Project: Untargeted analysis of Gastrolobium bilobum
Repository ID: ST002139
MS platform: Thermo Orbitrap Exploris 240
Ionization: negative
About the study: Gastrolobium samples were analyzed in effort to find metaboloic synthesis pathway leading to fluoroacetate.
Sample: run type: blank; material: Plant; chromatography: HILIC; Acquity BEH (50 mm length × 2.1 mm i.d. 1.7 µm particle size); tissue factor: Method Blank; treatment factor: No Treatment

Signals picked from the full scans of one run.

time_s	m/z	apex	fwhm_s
115	300.974	5.5e4	3
115	766.854	5.3e4	2
115	120.032	1.7e5	1
115	698.866	7.2e4	2
115	763.843	5.8e4	1
115	675.874	5.7e4	1
115	630.879	5.3e4	1
115	695.856	5.2e4	2
115	709.868	3.7e4	2
115	203.074	3.2e4	3
116	317.951	1.3e5	3
116	664.872	7.7e4	2
116	386.940	4.7e4	3
116	800.847	4.2e4	1
116	233.827	2.8e4	1
116	758.866	2.0e5	2
116	657.386	8.6e4	2
116	504.936	5.7e4	2
116	454.927	5.6e4	3
116	50.325	5.1e4	2
116	672.859	4.6e4	1
116	128.035	3.7e4	3
116	187.839	3.6e4	1
116	716.886	3.2e4	2
116	622.891	1.8e5	2
116	385.939	1.0e5	3
116	691.381	9.7e4	1
116	436.949	7.3e4	2
116	793.363	5.3e4	1
116	572.924	4.9e4	2
116	57.879	3.5e4	3
116	826.854	1.2e5	2
116	827.356	4.5e4	2
116	135.042	4.1e4	9
116	121.913	3.3e4	2
116	860.847	9.6e4	2
116	725.374	6.9e4	2
116	792.860	1.8e5	2
116	97.012	6.5e4	2
116	759.369	6.1e4	2
116	368.962	5.2e4	2
116	522.915	5.2e4	2
117	894.841	9.2e4	1
117	174.926	2.7e4	1
117	129.936	1.2e5	2
117	232.987	5.3e4	2
117	173.926	2.3e5	2
117	729.848	3.6e4	1
117	578.868	2.9e4	1
117	75.009	2.1e5	25
118	96.020	4.4e4	2
118	248.952	3.4e4	1
118	180.813	3.2e4	5
118	101.934	2.9e4	1
118	68.996	9.7e4	4
118	145.924	4.0e4	1
118	116.929	1.1e5	3
118	87.009	9.8e4	33
118	202.073	4.2e4	1
118	240.929	3.2e4	2
118	223.909	3.0e4	1
118	530.866	1.2e5	7
118	598.853	7.5e4	4
118	374.907	5.8e4	8
118	227.060	5.6e4	3
118	90.028	2.8e4	1
118	238.932	8.4e4	8
118	324.908	4.0e4	1
118	184.916	3.3e4	1
118	182.978	6.8e4	4
118	401.926	4.4e4	4
119	80.002	3.7e4	2
119	144.977	3.6e4	6
119	100.905	5.6e4	1
119	308.917	3.1e4	2
119	462.878	2.0e5	7
119	102.949	3.8e4	8
119	98.972	3.7e4	1
119	203.074	3.0e4	2
119	57.976	5.1e4	5
119	265.951	4.8e4	5
119	318.872	2.6e4	1
119	68.002	1.1e5	2
119	333.938	6.6e4	10
119	112.015	5.0e4	7
119	88.004	3.5e4	3
119	134.035	3.2e4	2
119	464.879	3.2e4	2
119	184.984	2.7e4	3
120	145.039	2.6e4	3
120	452.849	2.7e4	3
120	442.894	5.5e4	4
120	100.905	4.5e4	1
120	324.908	2.8e4	1
120	342.876	2.8e4	2
120	392.896	4.8e4	6
120	332.922	6.5e4	7
120	503.882	8.2e4	10
120	306.919	7.7e4	7
120	400.909	6.7e4	4
